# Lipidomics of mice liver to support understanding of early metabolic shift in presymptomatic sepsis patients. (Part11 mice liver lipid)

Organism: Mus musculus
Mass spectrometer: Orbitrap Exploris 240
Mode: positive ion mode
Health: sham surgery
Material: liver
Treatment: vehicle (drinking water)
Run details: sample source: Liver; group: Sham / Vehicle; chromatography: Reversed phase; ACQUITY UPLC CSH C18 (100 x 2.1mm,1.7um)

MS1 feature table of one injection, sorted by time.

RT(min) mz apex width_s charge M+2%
5.64 1000.267 3.9e5 9 1 87
5.66 954.242 2.2e6 6 1 82
5.66 877.160 1.1e6 6 1 91
5.66 640.231 7.8e5 7 - -
5.66 641.232 5.5e5 7 1 23
5.66 672.166 4.8e5 7 1 38
5.66 937.124 4.1e5 6 1 -
5.67 852.553 3.0e6 7 1 -
5.67 938.212 6.5e5 5 1 -
5.67 923.498 5.6e5 7 1 -
5.67 726.530 4.5e5 5 - -
5.67 928.590 3.4e5 5 - -
5.67 930.606 3.3e5 6 - -
5.68 907.531 1.1e6 7 1 -
5.68 698.499 9.0e5 5 1 -
5.68 625.519 8.8e5 7 1 -
5.68 754.565 7.0e5 5 1 -
5.68 868.525 6.1e5 7 1 38
5.69 784.516 1.8e6 7 1 13
5.69 885.549 1.3e6 7 1 17
5.69 792.553 3.1e5 7 - -
5.70 371.241 4.7e5 9 - -
5.70 804.226 3.9e5 5 - -
5.71 802.535 1.9e6 6 1 -
5.71 812.523 1.1e6 5 1 -
5.71 818.510 5.4e5 5 1 -
5.71 742.537 4.1e5 5 - -
5.71 835.534 3.8e5 6 1 -
5.71 864.508 3.5e5 6 1 -
5.71 1000.195 3.4e5 6 - -
5.72 833.297 7.4e5 6 1 39
5.73 752.521 7.7e5 6 1 -
5.73 300.145 5.0e5 75 - -
5.73 819.281 3.8e5 13 1 -
5.74 714.214 2.9e6 8 - -
5.74 715.214 2.3e6 6 1 35
5.74 801.162 1.2e6 6 - -
5.74 878.248 1.1e6 6 1 69
5.74 892.261 4.0e5 4 1 -
5.75 864.231 3.8e6 6 1 67
5.75 802.163 1.0e6 5 1 46
5.75 857.129 7.3e5 6 - -
5.75 728.230 7.1e5 8 1 31
5.75 858.130 6.6e5 5 1 50
5.76 841.153 4.4e5 5 - -
5.76 842.154 3.8e5 6 1 49
5.77 669.156 9.8e5 7 1 50
5.79 707.112 4.7e5 6 1 74
5.81 919.149 1.2e6 7 - -
5.81 877.160 9.0e5 5 1 75
5.81 910.219 7.5e5 8 1 -
5.81 921.148 4.1e5 6 - -
5.81 850.252 3.7e5 7 1 69
5.82 954.243 2.9e6 7 1 74
5.82 933.126 2.0e6 7 1 79
5.82 917.149 1.3e6 7 - -
5.82 918.147 1.2e6 6 - -
5.82 926.206 3.1e5 7 1 75
5.83 939.211 1.1e6 5 - -
5.83 788.269 9.4e5 7 1 69
5.83 689.560 7.8e5 7 1 -
5.83 938.211 7.7e5 7 - -
5.83 640.232 5.8e5 7 - -
5.84 920.150 7.5e5 7 - -
5.84 810.528 4.7e5 10 1 -
5.85 224.128 9.7e5 76 - -
5.85 360.363 5.9e5 74 - -
5.85 627.162 3.5e5 5 - -
5.86 445.120 2.1e6 7 1 20
5.86 878.575 1.6e6 7 1 16
5.86 668.263 1.0e6 6 1 -
5.86 355.070 9.4e5 6 1 26
5.86 647.144 7.6e5 6 1 49
5.86 519.139 5.2e5 8 1 25
5.86 627.148 5.2e5 5 - -
5.87 805.265 1.0e6 7 - -
5.87 652.232 3.7e5 5 - -
5.87 653.231 3.7e5 5 - -
5.87 807.266 3.7e5 5 - -
5.88 832.294 6.2e5 7 - -
5.88 833.297 5.4e5 6 1 41
5.88 818.282 4.8e5 8 - -
5.88 742.196 4.7e5 7 1 -
5.88 883.531 3.4e5 7 1 -
5.89 861.550 4.5e5 6 1 -
5.93 756.624 6.4e5 7 - -
5.95 819.242 1.5e6 5 1 37
5.95 767.135 1.4e6 5 1 47
5.95 926.250 5.4e5 8 1 72
5.96 778.536 4.3e6 10 1 -
5.96 804.226 2.8e6 7 1 59
5.96 783.110 2.6e6 7 1 70
5.96 818.240 1.7e6 7 - -
5.96 745.155 9.1e5 6 - -
5.96 746.153 9.0e5 6 1 44
5.96 840.507 8.6e5 7 1 -
5.96 794.509 7.6e5 10 1 -
5.96 908.492 3.4e5 8 - -
5.97 593.158 4.1e6 6 1 37
5.97 577.126 3.0e5 5 - -
5.98 808.224 4.6e5 6 - -
5.98 698.275 3.1e5 6 - -
6.00 1000.195 3.2e5 5 1 110
6.01 972.163 7.7e5 6 1 93
6.01 1000.268 4.2e5 7 1 76
6.05 856.585 3.3e6 8 1 -
6.05 724.144 2.0e6 4 1 36
6.05 844.526 1.5e6 4 - -
6.05 744.261 1.0e6 6 1 44
6.05 846.525 6.7e5 8 - -
6.05 707.170 5.4e5 3 - -
6.05 896.539 4.1e5 3 1 -
6.06 802.536 2.5e6 5 1 -
6.06 723.143 2.5e6 5 - -
6.06 730.245 2.4e6 4 1 55
6.06 818.511 5.6e5 3 - -
6.07 563.074 9.6e5 3 - -
6.11 430.088 1.4e6 8 - -
6.12 820.213 2.3e6 5 - -
6.12 227.449 1.9e6 7 - -
6.12 297.082 1.5e6 9 - -
6.12 213.059 1.4e6 8 - -
6.12 213.315 1.2e6 7 - -
6.13 853.357 4.3e6 8 - -
6.13 864.266 3.6e6 10 - -
6.13 212.566 3.4e6 7 - -
6.13 308.026 2.8e6 8 - -
6.13 463.130 2.7e6 3 - -
6.13 835.230 2.6e6 7 1 68
6.13 429.089 2.6e6 7 - -
6.13 851.420 2.5e6 8 - -
6.13 902.264 2.2e6 7 1 -
6.13 446.121 2.0e6 6 - -
6.13 223.064 2.0e6 8 - -
6.13 901.261 1.6e6 10 - -
6.13 833.589 1.5e6 8 - -
6.13 388.394 1.3e6 117 - -
6.13 266.999 1.3e6 8 - -
6.14 285.009 4.6e6 6 - -
6.14 876.264 3.9e6 3 - -
6.14 445.120 3.8e6 8 - -
6.14 857.202 3.0e6 8 1 -
6.14 225.043 3.0e6 7 - -
6.14 866.266 2.5e6 9 1 -
6.14 212.816 2.5e6 7 - -
6.14 213.065 2.3e6 7 - -
6.14 227.022 2.0e6 7 - -
6.14 212.559 1.6e6 8 - -
6.14 248.059 1.5e6 8 - -
6.14 415.037 1.3e6 7 - -
6.14 269.978 1.2e6 5 - -
6.14 213.309 9.4e5 6 - -
6.15 891.277 3.8e6 7 - -
6.15 361.026 1.4e6 7 - -
6.16 203.081 3.4e6 8 - -
6.16 832.584 2.6e6 9 - -
6.16 762.507 2.5e6 7 - -
6.16 447.117 1.5e6 4 - -
6.18 865.268 3.1e6 8 - -
6.18 281.051 2.2e6 7 - -
6.18 301.059 9.6e5 4 - -
6.22 564.251 3.5e6 5 1 28
6.22 830.568 6.0e5 9 - -
6.22 360.363 5.5e5 33 - -
6.23 654.247 1.3e6 5 1 -
6.23 718.538 8.7e5 7 - -
6.24 519.139 3.3e6 6 1 32
6.24 504.108 4.7e5 5 - -
6.25 609.188 2.0e6 6 1 32
6.25 582.473 7.2e5 6 - -
6.27 707.169 4.0e6 8 1 50
6.27 759.278 1.4e6 8 1 34
6.27 612.163 4.9e5 7 - -
6.27 730.536 3.5e5 9 - -
6.28 728.231 2.7e6 5 1 -
6.28 563.074 2.4e6 6 1 34
6.28 579.106 2.0e6 7 1 35
6.28 758.276 1.6e6 8 - -
6.28 778.231 1.5e6 31 1 -
6.28 716.230 1.3e6 7 1 58
6.28 727.233 8.5e5 6 - -
6.28 475.004 7.7e5 6 1 25
6.28 778.536 5.9e5 7 - -
6.28 655.194 4.3e5 5 - -
6.28 656.195 3.5e5 4 - -
6.30 867.525 6.3e5 7 - -
6.30 890.574 6.0e5 7 1 -
6.30 769.140 5.6e5 5 1 -
6.30 681.472 4.2e5 6 - -
6.31 777.233 1.8e6 29 - -
6.31 726.531 1.6e6 7 1 -
6.31 956.243 4.9e5 8 1 -
6.31 872.539 4.8e5 7 1 -
6.31 554.176 4.3e5 27 - -
6.31 862.216 3.1e5 7 - -
6.32 754.562 4.5e6 7 1 -
6.32 750.507 1.2e6 6 1 -
6.32 731.123 6.7e5 5 1 -
6.32 943.226 6.0e5 8 - -
6.32 740.547 5.9e5 7 1 -
